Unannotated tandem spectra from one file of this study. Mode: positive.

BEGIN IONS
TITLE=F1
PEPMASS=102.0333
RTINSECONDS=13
102.033 50
70.012 131
61.007 999
END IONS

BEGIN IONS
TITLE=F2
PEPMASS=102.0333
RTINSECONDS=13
102.034 182
70.012 175
61.007 999
END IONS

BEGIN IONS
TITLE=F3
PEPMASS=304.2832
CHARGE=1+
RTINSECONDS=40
304.283 999
258.091 30
189.100 135
189.056 36
141.968 26
122.081 120
117.151 26
86.036 39
85.968 27
70.975 24
69.071 31
END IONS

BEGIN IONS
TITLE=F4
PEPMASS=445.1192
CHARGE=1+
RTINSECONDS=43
445.119 611
437.173 49
429.088 999
359.952 54
341.018 523
321.844 598
279.975 64
267.315 50
166.151 55
153.889 53
144.049 55
86.014 54
65.904 43
57.947 41
END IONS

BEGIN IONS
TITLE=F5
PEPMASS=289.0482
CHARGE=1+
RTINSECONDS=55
289.049 658
266.034 56
248.022 999
230.011 113
206.996 284
189.113 97
188.985 73
END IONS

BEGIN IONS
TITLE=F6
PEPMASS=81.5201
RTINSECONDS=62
70.012 152
61.007 999
END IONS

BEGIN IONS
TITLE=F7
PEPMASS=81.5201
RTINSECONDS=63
70.012 155
61.007 999
END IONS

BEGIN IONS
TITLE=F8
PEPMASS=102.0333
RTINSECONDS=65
102.034 60
70.012 162
61.007 999
END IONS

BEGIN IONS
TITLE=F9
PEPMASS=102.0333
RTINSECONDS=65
102.034 155
70.012 180
61.007 999
END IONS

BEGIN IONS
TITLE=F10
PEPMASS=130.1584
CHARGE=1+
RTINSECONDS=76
130.159 999
126.026 7
END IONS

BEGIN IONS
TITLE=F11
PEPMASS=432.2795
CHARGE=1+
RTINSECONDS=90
432.279 999
415.253 315
321.840 125
189.117 27
86.015 15
71.090 14
END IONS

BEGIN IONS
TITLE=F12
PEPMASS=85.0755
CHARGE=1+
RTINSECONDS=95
85.076 999
85.039 204
84.959 210
83.949 32
END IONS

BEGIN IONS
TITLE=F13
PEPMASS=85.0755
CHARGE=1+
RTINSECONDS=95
85.076 999
76.090 17
END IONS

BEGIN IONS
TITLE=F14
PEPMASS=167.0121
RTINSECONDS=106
167.012 416
125.986 999
84.959 47
END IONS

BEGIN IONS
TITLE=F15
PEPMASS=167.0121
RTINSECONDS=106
167.012 439
125.986 999
END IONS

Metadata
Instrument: LTQ Orbitrap Discovery (Thermo Scientific)
Run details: run type: standard; material: standard: p-Hydroxymandelic_acid
Title: MetaboLights MTBLS20 - GNPS Annotation of the human adult urinary metabolome and metabolite identification using ultra high performance liquid chromatography coupled to a LTQ-Orbitrap mass spectrometer
Keywords: Homo sapiens
